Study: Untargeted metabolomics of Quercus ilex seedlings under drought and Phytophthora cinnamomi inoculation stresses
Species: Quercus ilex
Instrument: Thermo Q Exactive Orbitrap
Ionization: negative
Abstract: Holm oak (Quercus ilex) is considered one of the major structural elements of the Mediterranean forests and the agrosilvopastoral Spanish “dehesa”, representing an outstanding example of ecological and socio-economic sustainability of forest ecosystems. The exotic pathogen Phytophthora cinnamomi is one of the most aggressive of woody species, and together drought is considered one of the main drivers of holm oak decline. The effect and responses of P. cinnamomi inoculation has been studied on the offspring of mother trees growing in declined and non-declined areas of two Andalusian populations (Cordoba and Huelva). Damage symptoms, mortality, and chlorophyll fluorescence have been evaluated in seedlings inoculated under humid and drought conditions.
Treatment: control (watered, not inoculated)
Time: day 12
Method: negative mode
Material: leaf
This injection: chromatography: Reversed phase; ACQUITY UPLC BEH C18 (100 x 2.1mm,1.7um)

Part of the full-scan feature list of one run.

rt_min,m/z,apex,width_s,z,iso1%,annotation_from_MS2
0.48,96.9694,1.2e8,3,-,-,
0.48,209.0301,6.3e7,3,-,-,
0.48,423.0911,5.5e7,3,-,-,
0.48,361.0903,5.4e7,4,-,-,
0.48,245.0430,4.6e7,3,-,-,
0.48,193.0351,4.2e7,4,1,6,
0.48,383.0996,2.8e7,2,-,-,
0.48,163.0611,2.3e7,3,1,6,
0.48,338.0774,1.7e7,2,-,-,
0.48,98.9558,1.7e7,4,-,-,
0.48,395.0994,1.5e7,2,-,-,
0.48,263.0170,1.3e7,2,-,-,
0.48,105.0192,1.2e7,4,-,-,
0.48,239.0770,1.0e7,2,-,-,
0.48,176.9357,7.7e6,4,-,-,
0.48,245.0338,7.4e6,3,-,-,
0.48,197.0221,7.1e6,2,-,-,
0.48,279.0370,6.4e6,4,-,-,
0.49,209.0665,4.5e8,6,1,8,C7H13O7-
0.49,179.0560,1.9e8,5,1,7,
0.49,223.0457,1.8e8,3,1,8,C7H11O8-
0.49,237.0614,1.2e8,2,-,-,C8H13O8-
0.49,168.9810,8.1e7,3,1,4,
0.49,161.0454,6.3e7,7,1,6,
0.49,377.0851,5.6e7,2,-,-,
0.49,439.0873,5.4e7,3,-,-,
0.49,327.0929,5.1e7,3,-,-,
0.49,277.0232,4.2e7,4,-,-,
0.49,89.0243,4.1e7,3,1,4,
0.49,182.9966,3.1e7,2,-,-,
0.49,129.0192,2.4e7,4,-,-,
0.49,387.1140,2.1e7,2,-,-,
0.49,423.0805,2.0e7,2,-,-,
0.49,101.0242,1.8e7,4,-,-,
0.49,119.0348,1.5e7,4,-,-,
0.49,143.0347,1.3e7,3,-,-,
0.49,87.0085,1.3e7,4,-,-,
0.49,439.0738,1.2e7,4,-,-,
0.49,71.0137,1.2e7,5,-,-,
0.49,218.0668,9.4e6,4,-,-,
0.49,307.0337,8.7e6,2,-,-,
0.49,357.1033,8.2e6,4,1,18,
0.49,131.0348,7.7e6,6,-,-,
0.49,151.0610,7.2e6,2,-,-,
0.49,379.0683,7.1e6,4,-,-,
0.51,371.1190,4.8e7,3,1,16,C13H23O12-
0.51,221.0300,3.1e7,3,1,7,
0.51,275.0172,2.4e7,2,-,-,
0.51,82.9540,2.2e7,3,-,-,
0.51,262.0565,1.6e7,3,1,11,
0.51,152.9862,1.2e7,3,-,-,
0.51,177.0403,9.6e6,6,-,-,
0.51,409.1152,7.8e6,3,-,-,
0.51,341.1084,7.5e6,5,-,-,
0.51,386.1268,6.9e6,3,-,-,
0.51,85.0292,5.4e6,6,-,-,
0.52,191.0559,3.2e9,4,1,8,
0.52,384.1226,2.5e8,4,-,-,
0.52,289.0329,1.8e8,5,1,8,
0.52,205.0351,8.5e7,3,-,-,C7H9O7-
0.52,267.0719,4.6e7,3,-,-,C9H15O9-
0.52,379.1048,2.7e7,3,-,-,
0.52,365.0890,2.0e7,4,-,-,
0.52,533.1717,1.8e7,3,-,-,
0.52,147.0298,1.2e7,5,-,-,
0.52,325.0772,1.1e7,4,1,12,
0.52,489.1824,8.4e6,2,-,-,
0.52,165.0766,8.0e6,4,1,6,
0.52,369.1035,7.3e6,3,-,-,
0.52,378.1085,6.8e6,3,-,-,
0.52,163.0247,6.3e6,4,-,-,
0.52,383.0852,6.1e6,3,-,-,
0.52,355.1244,5.9e6,2,-,-,
0.52,181.0717,5.7e6,9,-,-,
0.53,317.0639,9.9e7,3,1,11,
0.53,96.9599,8.9e7,3,-,-,
0.53,333.0631,6.7e7,4,1,13,
0.53,173.0089,2.5e7,4,1,8,
0.53,149.0453,2.4e7,12,1,8,
0.53,203.0196,2.0e7,3,1,8,
0.53,332.0667,1.8e7,4,-,-,
0.53,305.0487,1.7e7,4,1,13,C9H12F3O8-
0.53,219.0508,8.7e6,18,1,11,C8H11O7-
0.53,349.0941,8.6e6,4,-,-,
0.53,111.0086,6.4e6,3,1,9,C5H3O3-
0.54,133.0141,5.2e8,8,-,-,C4H5O5-
0.54,289.0235,5.1e7,4,1,7,
0.54,115.0035,3.8e7,7,1,6,C4H3O4-
0.54,125.0007,3.5e7,4,1,2,
0.54,391.0691,1.6e7,5,1,15,
0.54,290.9812,1.2e7,4,1,10,
0.54,443.1402,1.1e7,4,1,15,
0.54,113.9887,6.5e6,3,-,-,
0.54,135.0184,5.6e6,8,-,-,
0.55,191.0198,2.9e8,6,1,7,C6H8O7 [M-H]-
0.56,111.0086,1.0e7,4,1,6,C5H3O3-
0.60,96.9695,5.7e7,9,-,-,
0.60,275.0217,1.7e7,5,1,8,
0.60,331.9475,5.7e6,5,1,15,
0.60,321.0823,5.5e6,6,1,13,C12H17O10-
0.62,91.0036,5.2e6,8,-,-,
0.65,112.9855,4.9e8,14,1,2,
0.65,226.9783,1.4e7,6,1,5,C4HF6O4-
0.66,78.9590,5.4e6,5,-,-,
0.71,481.0622,1.9e7,14,1,23,C20H17O14-
0.71,343.1242,9.7e6,7,1,14,
0.71,91.0036,6.6e6,8,-,-,
0.71,297.1188,5.5e6,7,1,12,
0.73,116.9284,1.1e7,13,-,-,
0.77,96.9695,6.1e7,18,-,-,H2O4P-
0.83,78.9590,5.3e6,6,-,-,
0.85,111.0087,6.0e6,9,-,-,C5H3O3-
0.86,91.0036,7.0e6,30,-,-,
0.96,251.0772,3.2e7,11,1,9,C9H15O8-
0.96,116.9284,1.2e7,13,-,-,
0.97,349.0538,6.2e6,11,1,11,C9H18O12P-
1.10,117.0192,3.3e7,12,1,5,
1.14,96.9695,5.9e7,8,-,-,
1.16,116.9284,1.3e7,57,-,-,
1.16,113.9887,6.7e6,12,-,-,
1.19,96.9695,5.7e7,12,-,-,
1.23,283.0070,1.1e7,11,1,10,
1.25,253.0928,5.6e6,10,1,11,
1.33,169.0141,3.8e7,11,1,7,
1.42,133.0505,5.6e6,11,1,6,
1.44,295.1032,9.4e6,20,1,13,C11H19O9-
1.48,550.0312,2.5e7,7,2,52,
1.48,200.0564,7.8e6,17,1,8,C8H10NO5-
1.55,532.0492,1.0e7,17,2,51,
1.64,686.0653,2.1e7,5,2,67,
1.66,783.0685,1.1e7,6,1,34,
1.66,391.0306,8.4e6,6,2,37,
1.68,343.0668,7.2e6,5,1,15,
1.69,647.2039,1.2e7,4,1,26,C24H39O20-
1.69,201.0404,6.7e6,12,1,9,C8H9O6-
1.75,113.9887,6.1e6,37,-,-,
1.88,466.0283,2.2e7,6,2,47,
1.90,113.9887,5.8e6,8,-,-,
2.01,536.0699,6.8e6,8,2,59,
2.01,113.9887,5.8e6,16,-,-,
2.02,783.0686,1.5e7,5,1,38,
2.02,391.0306,8.3e6,6,2,38,
2.11,116.9284,1.0e7,16,-,-,
2.16,96.9695,5.5e7,5,-,-,
2.20,91.0036,6.4e6,55,-,-,
2.21,343.0668,1.2e7,8,1,17,C14H15O10-
2.22,96.9695,5.2e7,7,-,-,
2.33,527.0646,1.9e7,8,2,56,
2.43,96.9695,5.7e7,11,-,-,
2.48,78.9590,5.4e6,8,-,-,
2.55,305.0666,4.3e7,11,1,16,
2.55,403.0435,9.2e6,11,1,17,C15H16O11P-
2.55,419.0594,6.8e6,12,1,18,C17H14F3O9-
2.56,96.9695,6.4e7,7,-,-,
2.64,113.9887,6.2e6,42,-,-,
2.64,78.9589,5.3e6,3,-,-,
2.67,96.9695,6.5e7,8,-,-,
2.67,78.9590,6.1e6,3,-,-,
2.69,91.0036,6.2e6,60,-,-,
2.70,421.1350,5.8e6,17,1,20,C17H25O12-
2.73,116.9284,1.2e7,62,-,-,
2.73,194.9464,8.7e6,149,-,-,
2.74,78.9590,5.2e6,6,-,-,
2.83,96.9695,6.0e7,10,-,-,
2.85,164.9569,7.7e6,92,-,-,
2.94,235.9260,6.3e6,91,1,5,
3.01,593.1299,1.1e7,13,1,34,
3.05,113.9887,5.7e6,11,-,-,
3.11,113.9887,6.3e6,11,-,-,
3.12,536.0699,1.9e7,4,2,55,
3.13,325.0564,2.8e7,5,1,15,C14H13O9-
3.19,451.1458,2.6e7,5,1,21,C18H27O13-
3.23,746.0941,8.0e6,3,2,85,
3.24,301.0564,8.8e7,7,1,13,C12H13O9-
3.24,633.0731,6.5e6,4,1,32,C27H21O18-
3.26,153.0556,1.3e7,6,1,8,C8H9O3-
3.26,527.0646,1.3e7,3,2,57,
3.27,309.1189,8.1e6,7,1,14,C12H21O9-
3.27,686.0650,8.0e6,4,2,78,
3.29,91.0036,5.7e6,13,-,-,
3.36,783.0684,2.0e7,8,1,35,
3.36,391.0306,1.2e7,7,2,38,
3.38,748.1097,8.6e6,3,2,86,
3.40,469.0048,1.3e7,6,1,22,C21H9O13-
3.41,435.0932,6.7e6,6,1,23,C20H19O11-
3.43,751.1515,1.2e7,3,1,37,
3.44,463.0883,1.5e7,7,1,25,C21H19O12-
3.44,633.0730,6.6e6,8,1,28,C27H21O18-
3.45,602.0631,1.7e8,4,2,61,
3.45,651.0508,1.0e7,5,2,65,
3.45,613.0532,6.1e6,5,2,66,
3.53,96.9695,3.1e7,11,-,-,
3.57,593.1298,6.6e6,8,1,30,
3.66,865.1982,7.5e6,8,1,49,
3.69,96.9695,2.6e7,14,-,-,
3.69,153.0192,1.3e7,5,1,8,
3.69,203.0826,8.6e6,4,1,12,
3.69,514.0384,7.8e6,3,2,48,
3.71,746.0941,6.6e6,4,2,79,
3.71,91.0036,5.5e6,19,-,-,
